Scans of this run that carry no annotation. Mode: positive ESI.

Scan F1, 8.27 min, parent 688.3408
102.0660:0.25
116.0701:0.32
124.0789:0.32
129.0896:0.12
131.0882:0.21
133.0843:0.65
146.0924:0.16
147.1007:0.12
177.1109:0.31
183.1483:0.71
211.1437:0.80
212.1461:0.15
229.1533:0.12
250.0608:0.17
268.0721:0.13
326.2074:0.87
327.2111:0.15
335.1508:1.00
336.1535:0.21
363.1450:0.83
364.1468:0.14
460.1985:0.33

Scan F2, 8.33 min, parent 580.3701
101.0687:0.07
102.0655:0.07
109.0738:0.06
124.0794:0.08
129.1002:0.07
130.0851:0.06
131.0868:0.03
133.0845:0.13
146.0930:0.04
147.1095:0.05
177.1122:0.07
230.1488:0.05
241.1895:0.04
307.2379:0.04
311.2342:0.04
325.2485:0.05
356.2534:0.64
357.2581:0.16
370.2700:1.00
371.2731:0.25
434.2654:0.05
580.3694:0.13

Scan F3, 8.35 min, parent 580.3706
101.0688:0.03
102.0653:0.03
124.0793:0.03
129.0981:0.03
130.0850:0.03
133.0842:0.05
146.0933:0.04
147.1111:0.04
177.1117:0.03
196.1689:0.03
230.1500:0.06
307.2365:0.02
311.2325:0.03
325.2476:0.04
356.2538:0.65
357.2570:0.11
358.2576:0.02
370.2694:1.00
371.2728:0.19
372.2769:0.04
434.2670:0.06
580.3719:0.11

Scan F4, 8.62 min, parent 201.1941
95.0820:0.34
96.9362:0.24
114.9543:0.48
114.9710:0.26
115.0564:0.22
116.9486:0.21
117.0683:0.29
117.9309:0.48
124.9644:0.22
128.9504:1.00
129.0693:0.32
129.9500:0.21
130.9662:0.33
153.0637:0.20
154.0740:0.28
155.9724:0.29
158.1923:0.26
176.0629:0.24
177.9875:0.25
184.1001:0.21
199.1106:0.28
201.1954:0.68

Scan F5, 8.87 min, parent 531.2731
101.0583:0.25
102.0658:0.67
103.0737:0.10
109.0749:0.27
115.0749:0.11
116.0814:0.13
118.0856:0.09
119.0830:0.42
124.0791:0.31
129.0910:0.14
131.0860:0.40
133.0848:1.00
134.0882:0.11
138.0965:0.12
144.0756:0.11
146.0935:0.28
147.1012:0.22
153.0996:0.12
168.1069:0.16
177.1115:0.55
180.1056:0.14
191.1283:0.10

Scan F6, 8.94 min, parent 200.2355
97.9676:0.36
98.0582:0.36
100.9423:0.32
102.0908:0.26
105.0682:0.46
112.9536:0.74
113.9613:0.55
114.9530:0.62
114.9706:1.00
115.9480:0.36
115.9790:0.36
116.9463:0.29
116.9749:0.26
117.9329:0.39
119.0864:0.26
124.1080:0.30
126.9558:0.30
128.9511:0.30
144.0886:0.28
145.9406:0.34
154.0733:0.54
200.2378:0.85

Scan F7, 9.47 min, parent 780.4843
118.0843:0.08
133.0843:0.10
136.0733:0.08
201.1227:0.08
213.1602:0.11
215.1406:0.10
217.1536:0.23
225.1227:0.08
243.1358:0.37
263.1398:0.08
282.1791:0.09
296.1964:0.12
314.2056:0.44
342.2023:1.00
343.2038:0.20
395.2640:0.07
413.2776:0.10
496.3162:0.08
505.2636:0.45
506.2725:0.14
618.3508:0.17
717.4202:0.13

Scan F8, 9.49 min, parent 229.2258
95.9634:0.16
97.9663:0.29
99.0065:0.95
100.9283:0.17
101.9464:0.24
112.9723:0.15
113.9667:0.19
116.9261:0.19
117.9323:0.18
117.9783:0.19
118.9426:0.24
124.9644:0.14
125.0694:0.27
126.9680:0.32
128.9493:0.20
135.9447:0.19
145.9309:0.14
172.2043:0.61
181.0957:0.20
183.0327:0.18
194.9787:0.16
229.2296:1.00

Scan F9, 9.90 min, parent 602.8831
120.0769:0.13
133.0849:0.17
185.1629:0.18
202.0872:0.17
213.1594:0.16
219.1107:0.12
227.1738:0.16
233.1635:0.36
261.1597:0.27
326.2436:0.13
374.2434:0.36
375.2449:0.15
487.3252:0.11
490.8228:1.00
491.3269:0.31
491.8269:0.12
497.8315:0.85
498.3333:0.39
498.8379:0.12
499.8351:0.14
586.3962:0.15
602.8829:0.79

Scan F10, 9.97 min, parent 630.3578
103.0734:0.29
109.0747:0.16
117.0931:0.16
133.0837:0.68
153.0995:0.19
160.1090:0.18
177.1123:0.33
184.1205:0.17
191.1291:0.22
205.1464:0.22
210.1042:0.19
293.8595:0.20
371.1567:0.17
397.2430:0.16
459.3031:0.18
469.7651:0.19
477.2992:0.18
557.3306:0.16
622.8911:0.16
626.3537:0.81
627.3430:0.21
630.3627:1.00

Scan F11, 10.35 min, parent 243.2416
95.0837:0.06
98.0584:0.18
103.0530:0.18
103.0736:0.07
105.0679:1.00
113.0207:0.08
114.9542:0.06
115.9795:0.06
116.9488:0.06
117.9321:0.05
120.0790:0.15
121.0997:0.06
126.9624:0.07
131.0128:0.06
141.9605:0.07
154.0710:0.06
172.1113:0.08
186.2221:0.30
190.8736:0.06
201.1885:0.05
217.1341:0.06
243.2431:0.42

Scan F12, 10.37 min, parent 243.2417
100.0767:0.05
102.9569:0.04
103.0527:0.16
105.0434:0.04
105.0673:0.39
106.0716:0.11
114.9512:0.05
117.0708:0.05
120.0787:0.27
122.0948:0.05
125.0703:0.05
129.9714:0.05
142.0762:0.04
149.9428:0.04
154.0746:0.07
168.9997:0.05
172.1153:0.09
186.2233:0.39
187.2225:0.06
190.8754:0.04
236.8727:0.05
243.2436:1.00

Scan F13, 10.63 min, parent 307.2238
96.0387:0.21
105.0681:0.16
109.0978:0.16
113.9599:0.17
137.0969:0.18
137.9841:0.15
139.1109:0.16
150.9641:0.14
155.1059:0.14
155.9940:0.14
161.1325:0.16
169.0016:0.14
172.2058:0.14
196.0259:0.14
209.1502:0.17
251.2446:0.15
253.0275:0.14
256.8664:0.18
262.9747:0.13
268.2242:0.15
305.1522:0.14
307.2231:1.00

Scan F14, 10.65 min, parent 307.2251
100.9562:0.15
101.0615:0.15
105.0671:0.31
109.0994:0.28
110.1036:0.17
127.0380:0.16
127.0780:0.16
137.1275:0.19
139.9823:0.14
159.1196:0.16
173.8695:0.18
182.9196:0.17
184.2051:0.14
195.0071:0.14
196.8816:0.14
197.1330:0.19
201.9745:0.16
233.1861:0.14
246.8585:0.15
255.1194:0.21
305.1545:0.19
307.2259:1.00

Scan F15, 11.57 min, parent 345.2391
97.0987:0.09
99.0058:0.10
105.0328:0.09
132.8806:0.09
133.0596:0.09
151.1022:0.09
157.0845:0.19
185.0757:0.14
196.1352:0.10
207.8790:0.08
208.1704:0.09
213.0707:0.16
215.0359:0.08
226.0000:0.09
232.1694:0.12
311.2255:0.13
337.2859:0.09
341.2627:1.00
341.8647:0.08
342.2688:0.24
343.2496:0.12
345.2419:0.40

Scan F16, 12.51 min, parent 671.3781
98.0689:0.04
112.0849:0.18
113.0875:0.02
119.0841:0.23
133.0845:0.04
141.1123:1.00
142.1159:0.09
263.1274:0.04
267.1217:0.04
283.2635:0.03
307.1162:0.02
311.2925:0.02
323.1838:0.06
397.2032:0.02
433.1860:0.02
459.2808:0.02
489.2425:0.02
531.2739:0.16
532.2781:0.06
533.2769:0.02
545.3118:0.02
602.3302:0.02

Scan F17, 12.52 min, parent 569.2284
107.9642:0.42
129.9870:0.29
133.0856:1.00
140.0637:0.49
155.1011:0.34
158.9639:0.28
173.0793:0.30
191.1248:0.29
226.9515:0.66
258.8919:0.25
294.9514:0.25
301.2110:0.68
313.2783:0.29
371.2258:0.75
382.1068:0.24
414.9710:0.31
421.1544:0.31
423.1414:0.25
477.1692:0.39
478.1745:0.39
479.1744:0.45
569.2319:0.97

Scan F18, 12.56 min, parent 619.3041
119.0843:0.11
120.0874:0.05
133.0619:0.01
133.1573:0.01
134.0660:0.01
225.0936:0.01
227.1037:0.01
243.1014:0.01
297.1727:0.01
312.1595:0.01
318.9129:0.01
409.1847:0.01
437.1932:0.01
444.2245:0.01
446.2436:0.01
486.2329:0.01
575.1547:0.01
598.3228:0.01
599.3343:0.01
600.3218:0.01
602.2911:0.01
619.3050:1.00

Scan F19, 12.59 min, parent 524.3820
95.0833:0.07
109.0998:0.15
239.2368:0.78
240.1292:0.27
240.2424:0.10
241.0211:0.10
313.2731:0.78
314.2755:0.17
331.2849:0.10
358.2444:0.22
359.2438:1.00
359.7454:0.44
360.2414:0.46
360.7433:0.17
361.2468:0.11
387.2033:0.10
403.2144:0.10
405.2152:0.13
407.2111:0.07
461.2422:0.13
479.2516:0.32
481.2464:0.09

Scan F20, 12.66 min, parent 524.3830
107.9648:0.21
109.0998:0.22
129.9876:0.16
133.0842:0.25
141.1102:0.16
177.1096:0.21
239.2388:0.32
240.1283:0.22
241.1294:0.15
313.2737:0.62
327.2010:0.47
353.2671:0.44
358.2421:0.31
359.2439:1.00
359.7438:0.79
360.2385:0.39
360.7476:0.42
361.2468:0.17
406.2136:0.20
461.2323:0.21
479.2515:0.33
522.5509:0.15

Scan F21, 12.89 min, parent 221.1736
96.9346:1.00
98.0593:0.18
98.9743:0.16
110.9537:0.17
113.9374:0.21
114.0932:0.19
116.9692:0.21
122.0574:0.18
122.9499:0.20
126.9675:0.29
130.9601:0.18
137.9671:0.36
140.9858:0.20
141.9352:0.30
144.9507:0.18
151.0228:0.14
155.9336:0.14
155.9747:0.16
159.0919:0.16
173.1352:0.19
177.9501:0.20
184.8556:0.14

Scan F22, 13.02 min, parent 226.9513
95.0836:1.00
96.9354:0.18
97.0619:0.40
100.0766:0.08
103.0533:0.11
105.0703:0.23
107.0811:0.20
109.0999:0.22
110.0978:0.08
110.9392:0.08
121.0989:0.12
124.9421:0.15
126.9689:0.09
127.9735:0.15
129.0671:0.09
131.0843:0.29
137.9635:0.23
142.9341:0.11
149.0198:0.10
149.1295:0.12
173.1284:0.10
175.1485:0.13

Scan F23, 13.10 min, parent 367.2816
95.0826:0.33
112.0848:0.67
127.1095:0.23
151.0964:0.35
154.1224:0.22
158.9660:0.24
164.9892:0.29
171.1284:0.27
184.8862:1.00
194.1946:0.27
210.8919:0.23
252.0487:0.24
255.0839:0.33
267.0027:0.34
300.1539:0.28
304.2981:0.27
349.2829:0.24
364.2837:0.23
365.1336:0.37
365.2394:0.31
365.2986:0.47
367.2825:0.99

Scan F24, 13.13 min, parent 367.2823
97.0632:0.23
129.9874:0.36
141.1116:0.30
147.1150:0.22
151.0955:0.92
151.9252:0.24
184.8877:0.78
185.8896:0.32
205.8635:0.21
221.0069:0.29
242.9023:0.22
251.0546:0.21
252.8727:0.24
263.2491:0.23
274.0147:0.27
274.2548:0.24
290.8784:0.24
309.2084:0.21
325.1905:0.22
331.1794:0.21
363.2066:0.21
367.2823:1.00

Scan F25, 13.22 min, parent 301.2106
95.0841:1.00
97.0620:0.27
102.0952:0.27
103.0737:0.46
109.0984:0.36
121.1003:0.52
125.0975:0.39
129.9861:0.45
131.1050:0.24
153.9932:0.22
160.1389:0.23
171.1372:0.29
179.0019:0.24
184.8891:0.51
243.0626:0.23
256.2621:0.26
257.2459:0.63
298.1388:0.29
298.3096:0.27
298.3463:0.79
299.3472:0.62
301.2071:0.37

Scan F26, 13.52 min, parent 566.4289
102.0707:0.05
129.9847:0.06
133.0855:0.11
158.9644:0.33
221.0065:0.05
226.9519:1.00
227.9566:0.08
242.9237:0.05
268.9759:0.05
294.9393:0.06
345.9034:0.05
362.9257:0.20
371.2279:0.15
388.2824:0.06
430.9109:0.16
483.2218:0.07
498.9032:0.06
522.1886:0.05
523.2554:0.05
563.3976:0.08
564.3645:0.05
564.6088:0.19

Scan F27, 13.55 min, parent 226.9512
95.0853:0.35
96.9364:0.73
99.9660:0.21
104.9487:0.27
111.0435:0.28
114.9459:0.57
116.9688:0.47
117.9771:0.43
118.9651:0.35
119.0471:0.22
121.0619:0.47
124.9422:0.24
125.0686:0.34
125.9508:0.36
126.9666:0.24
127.9754:0.20
128.9633:0.41
131.9689:0.25
137.9622:1.00
141.9355:0.24
149.0209:0.23
159.9448:0.24

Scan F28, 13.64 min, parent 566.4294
95.0842:0.10
109.0990:0.13
241.0192:0.09
249.2525:0.07
254.1436:0.20
267.2675:0.35
341.3055:0.33
342.3069:0.07
359.3138:0.08
371.2255:0.09
387.2748:1.00
387.7767:0.37
388.2733:0.41
388.7751:0.34
389.2739:0.08
415.2350:0.15
433.2463:0.08
489.2714:0.10
507.2864:0.13
508.2835:0.09
509.2734:0.07
564.6103:0.07

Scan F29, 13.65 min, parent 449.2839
103.0737:0.05
125.0979:0.06
133.0831:0.05
135.0102:0.05
141.1250:0.06
151.0958:0.06
161.0983:0.06
165.1250:0.08
173.0931:0.07
264.2010:0.05
297.1646:0.08
323.2548:0.05
337.2097:0.07
362.1958:0.07
381.2968:1.00
382.2990:0.23
383.0196:0.07
414.3329:0.05
419.8281:0.06
445.3139:0.12
445.3724:0.08
447.2934:0.05

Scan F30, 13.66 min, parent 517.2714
95.0840:0.09
99.0826:0.10
132.0346:0.28
141.1259:0.08
157.0829:0.36
158.9648:0.26
160.9145:0.16
162.9062:0.08
166.9850:0.08
171.0639:0.08
211.9699:0.39
229.9808:0.10
275.1999:0.09
289.1594:0.09
341.3150:0.09
342.3032:0.09
381.2979:1.00
381.3296:0.13
382.3015:0.10
445.3611:0.74
514.3709:0.09
515.2925:0.15

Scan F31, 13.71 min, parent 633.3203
119.0832:0.87
120.0866:0.11
129.0531:0.08
129.9853:0.05
135.0793:0.06
149.0837:0.06
158.9648:0.22
194.1175:0.07
206.1153:0.06
220.1310:0.20
226.9524:0.59
237.1207:0.07
239.1488:0.07
311.1440:0.06
311.2932:0.10
318.2353:0.05
339.2894:0.06
362.9247:0.06
381.2972:0.07
391.3174:0.06
631.4800:0.16
633.3214:1.00

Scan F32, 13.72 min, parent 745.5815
133.0851:0.17
141.1087:0.06
164.0074:0.08
177.1140:0.13
226.9520:0.10
252.8755:0.07
265.9596:0.05
320.8548:0.06
381.2962:0.55
382.3000:1.00
383.3027:0.45
384.3092:0.07
387.2772:0.17
387.7757:0.05
388.2720:0.10
391.3176:0.10
401.9393:0.05
406.9529:0.08
566.9376:0.06
603.5279:0.13
709.3787:0.69
745.5823:0.11

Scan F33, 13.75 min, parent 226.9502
95.0829:0.22
96.9364:1.00
97.9373:0.24
99.9699:0.12
102.9451:0.12
112.9459:0.14
113.9393:0.23
114.9465:0.45
118.9663:0.11
124.9428:0.22
127.9783:0.11
129.9870:0.15
131.9713:0.12
137.9650:0.30
141.9335:0.48
142.9539:0.12
143.9347:0.12
155.9733:0.15
159.9436:0.23
179.9621:0.11
184.8922:0.12
209.1634:0.12

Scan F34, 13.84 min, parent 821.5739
98.0692:0.04
112.0851:0.27
113.0875:0.02
119.0840:0.48
120.0882:0.05
129.0529:0.04
133.0628:0.03
141.1122:1.00
142.1150:0.05
146.0944:0.04
226.9496:0.04
545.3850:0.02
547.3983:0.03
588.4232:0.02
679.4556:0.03
680.4606:0.03
681.4724:0.13
682.4736:0.06
683.4808:0.02
722.4963:0.12
723.5027:0.07
751.5291:0.02

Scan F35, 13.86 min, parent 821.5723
98.0693:0.06
111.0429:0.02
112.0856:0.31
119.0839:0.57
120.0881:0.07
129.0527:0.02
133.0630:0.03
135.0797:0.02
141.1123:1.00
142.1155:0.07
146.0949:0.04
226.9507:0.02
413.3253:0.03
545.3832:0.02
547.3976:0.03
588.4235:0.02
679.4590:0.04
681.4716:0.15
682.4765:0.07
722.4979:0.16
723.5042:0.09
751.5259:0.03

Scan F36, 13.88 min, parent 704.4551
111.0415:0.02
115.1086:0.01
119.0841:0.41
120.0877:0.19
121.0900:0.02
129.0534:0.01
134.0671:0.01
158.9641:0.05
226.9510:0.19
265.9628:0.01
362.9241:0.04
419.1814:0.02
430.9127:0.03
563.5023:0.02
569.3846:0.01
683.4791:0.03
704.4578:1.00

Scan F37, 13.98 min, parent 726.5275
99.0780:0.01
107.0833:0.02
111.0426:0.05
119.0843:1.00
120.0874:0.12
129.0532:0.11
133.0639:0.05
135.0801:0.08
226.9509:0.04
265.9651:0.01
320.8626:0.02
413.3255:0.07
414.3320:0.01
537.4858:0.01
547.4002:0.03
681.4736:0.09
682.4737:0.06
685.4354:0.04
721.4221:0.03
722.4338:0.09
723.4340:0.03
726.5253:0.07

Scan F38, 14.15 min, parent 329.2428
95.0839:0.20
97.0994:0.17
103.0731:0.30
107.9643:0.26
109.0974:0.34
121.1023:0.18
129.9876:0.31
133.0846:0.35
135.1128:0.18
147.0439:0.14
172.1190:0.21
175.0271:0.17
186.2204:0.19
219.2010:0.19
243.9029:0.14
250.2620:0.15
281.2960:0.15
284.2931:0.16
285.2864:0.14
326.3421:0.28
326.3808:0.45
329.2432:1.00

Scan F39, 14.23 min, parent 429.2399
95.0835:0.04
107.0830:0.04
108.9850:0.05
109.1014:0.04
114.0540:0.03
139.1450:0.03
148.1164:0.03
149.1297:0.03
158.9641:1.00
182.8960:0.03
184.8890:0.03
191.1796:0.04
199.0898:0.03
203.1788:0.04
203.9110:0.05
226.9516:0.73
228.9545:0.04
229.0780:0.03
289.9102:0.03
311.2971:0.05
409.3831:0.06
426.3733:0.03

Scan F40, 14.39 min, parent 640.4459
95.0832:0.11
111.0431:0.08
119.0838:0.97
129.0530:0.09
133.0847:0.18
135.0788:0.21
158.9634:0.15
211.2048:0.38
212.2092:0.06
226.9523:0.22
265.9635:0.08
283.2628:1.00
284.2663:0.19
311.2938:0.86
312.2975:0.20
313.3010:0.07
341.3083:0.08
357.2627:0.34
358.2669:0.06
491.3382:0.16
637.5035:0.07
638.6091:0.57

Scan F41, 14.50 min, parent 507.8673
95.0834:0.14
117.0875:0.14
129.9848:0.23
133.0845:1.00
144.0746:0.24
166.0905:0.18
177.1111:0.41
188.1021:0.13
210.1163:0.13
221.1355:0.14
226.9554:0.20
232.1297:0.15
253.2632:0.32
254.2470:0.31
281.2912:0.18
282.2766:0.44
287.1735:0.24
299.3027:0.20
327.2019:0.29
469.3755:0.91
470.3816:0.17
505.4735:0.15

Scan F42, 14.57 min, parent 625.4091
111.0424:0.03
119.0843:1.00
120.0867:0.11
129.9859:0.03
133.0632:0.04
133.0860:0.04
141.1127:0.04
158.9639:0.09
218.9195:0.04
226.9518:0.12
269.2464:0.03
383.1392:0.04
439.2051:0.10
440.2064:0.05
481.4304:0.03
495.2651:0.26
496.2722:0.06
497.2712:0.04
551.3298:0.12
552.3316:0.08
607.3884:0.14
608.3973:0.09

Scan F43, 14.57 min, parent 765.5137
98.0699:0.05
101.0698:0.02
111.0421:0.02
112.0854:0.33
119.0838:0.38
120.0873:0.04
133.0639:0.03
141.1122:1.00
142.1152:0.07
146.0957:0.03
226.9503:0.05
357.2637:0.02
489.3211:0.02
491.3353:0.02
532.3618:0.03
623.3934:0.03
625.4103:0.12
626.4144:0.05
666.4369:0.13
667.4395:0.04
695.4602:0.02
707.4623:0.02

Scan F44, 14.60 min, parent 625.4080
111.0418:0.02
119.0839:1.00
120.0877:0.08
129.0524:0.03
129.9873:0.05
133.0636:0.03
133.0837:0.03
226.9518:0.08
265.1917:0.03
265.9606:0.04
269.2456:0.02
355.0723:0.02
383.1414:0.03
415.2569:0.03
439.2030:0.09
440.2080:0.04
495.2643:0.26
496.2657:0.05
551.3271:0.13
552.3323:0.07
607.3918:0.12
608.3959:0.09

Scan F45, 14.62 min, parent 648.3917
98.9828:0.24
106.9489:0.08
107.9630:0.06
119.0839:0.50
120.0872:0.34
121.0906:0.08
129.9879:0.14
130.0561:0.07
141.1097:0.07
158.9637:0.19
180.9859:0.06
198.9988:0.10
226.9509:0.39
242.9260:0.22
243.9419:0.15
265.9622:0.07
311.9266:0.06
379.9204:0.06
443.3023:0.07
459.2776:0.10
525.3516:0.06
648.3968:1.00

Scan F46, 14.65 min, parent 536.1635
129.9859:0.30
133.0845:0.13
147.0633:0.31
149.0444:0.43
158.9649:0.10
221.0851:0.10
226.9502:0.16
265.9624:0.33
281.0516:1.00
282.0510:0.18
283.0477:0.15
299.0621:0.77
300.0636:0.11
301.0616:0.09
326.9669:0.15
341.0179:0.12
359.0270:0.10
415.0349:0.38
416.0382:0.17
417.0338:0.12
503.1091:0.17
533.4530:0.11

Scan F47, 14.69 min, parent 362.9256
129.9833:0.08
137.0595:0.02
142.0492:0.02
144.0845:0.03
151.0966:0.03
155.1053:0.02
158.9637:1.00
161.0148:0.02
162.9020:0.03
163.0772:0.02
176.9767:0.07
183.0049:0.02
184.8897:0.05
184.9818:0.03
197.9752:0.02
226.9509:0.26
227.9541:0.03
251.1284:0.03
252.8788:0.05
255.0836:0.06
361.1479:0.12
361.2334:0.02

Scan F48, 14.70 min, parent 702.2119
119.0840:0.48
158.9643:0.26
164.0088:0.09
223.0639:0.34
224.0645:0.09
226.9512:1.00
281.0523:0.16
294.9369:0.10
299.0639:0.12
341.0181:0.12
355.0694:0.63
356.0690:0.20
357.0664:0.14
359.0291:0.12
362.9269:0.24
371.1012:0.34
372.1010:0.10
429.0871:0.19
430.0909:0.09
430.9124:0.12
445.1205:0.14
563.4639:0.09

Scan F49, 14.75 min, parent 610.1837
129.9874:0.04
147.0642:0.13
149.0433:0.12
150.0435:0.06
221.0847:0.31
222.0851:0.08
226.9507:0.06
239.0933:0.11
265.9626:0.08
266.9987:0.21
281.0508:0.22
282.0507:0.07
285.0120:0.11
299.0625:0.16
355.0696:1.00
356.0712:0.35
357.0692:0.17
400.9838:0.13
415.0373:0.07
418.9944:0.05
489.0526:0.06
610.1852:0.11

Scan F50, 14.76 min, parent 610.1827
129.9859:0.07
147.0645:0.14
149.0445:0.14
158.9655:0.05
221.0841:0.32
222.0850:0.09
226.9516:0.09
239.0946:0.15
266.9999:0.19
281.0506:0.20
282.0518:0.07
283.0486:0.05
285.0094:0.14
299.0609:0.14
300.0643:0.06
355.0699:1.00
356.0689:0.28
357.0684:0.17
400.9854:0.09
415.0347:0.07
418.9923:0.05
610.1859:0.09

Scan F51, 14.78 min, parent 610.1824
147.0641:0.16
149.0440:0.17
167.0554:0.04
221.0845:0.28
226.9516:0.05
239.0951:0.17
265.9625:0.05
266.9980:0.16
268.9986:0.04
281.0511:0.24
282.0513:0.08
285.0093:0.11
299.0625:0.18
300.0609:0.04
355.0700:1.00
356.0708:0.27
357.0678:0.16
358.0693:0.05
400.9865:0.10
415.0352:0.09
417.0339:0.04
610.1849:0.09

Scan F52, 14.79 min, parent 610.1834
147.0639:0.16
149.0440:0.14
221.0840:0.33
222.0848:0.07
223.0827:0.04
226.9514:0.04
239.0949:0.18
241.0952:0.04
266.9991:0.19
267.9997:0.04
281.0509:0.26
282.0511:0.05
285.0086:0.10
299.0617:0.14
355.0703:1.00
356.0698:0.30
357.0681:0.22
400.9867:0.11
415.0356:0.09
418.9969:0.06
489.0563:0.04
610.1868:0.08

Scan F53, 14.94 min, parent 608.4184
129.9859:0.04
158.9640:0.05
177.1288:0.02
197.9770:0.02
221.0843:0.05
226.9507:0.07
263.1610:0.02
265.9616:0.06
266.9997:0.03
281.0521:0.04
299.0614:0.02
355.0695:0.16
356.0708:0.06
357.0686:0.02
400.9837:0.04
415.0350:0.02
475.3179:0.03
531.3857:0.04
532.3818:0.02
587.4451:0.03
605.4238:0.02
608.4196:1.00

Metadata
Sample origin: Photorhabdus
Instrument: impact
Preparation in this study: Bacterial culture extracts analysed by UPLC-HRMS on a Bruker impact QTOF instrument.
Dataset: Xenorhabdus Photorhabdus GoetheUni
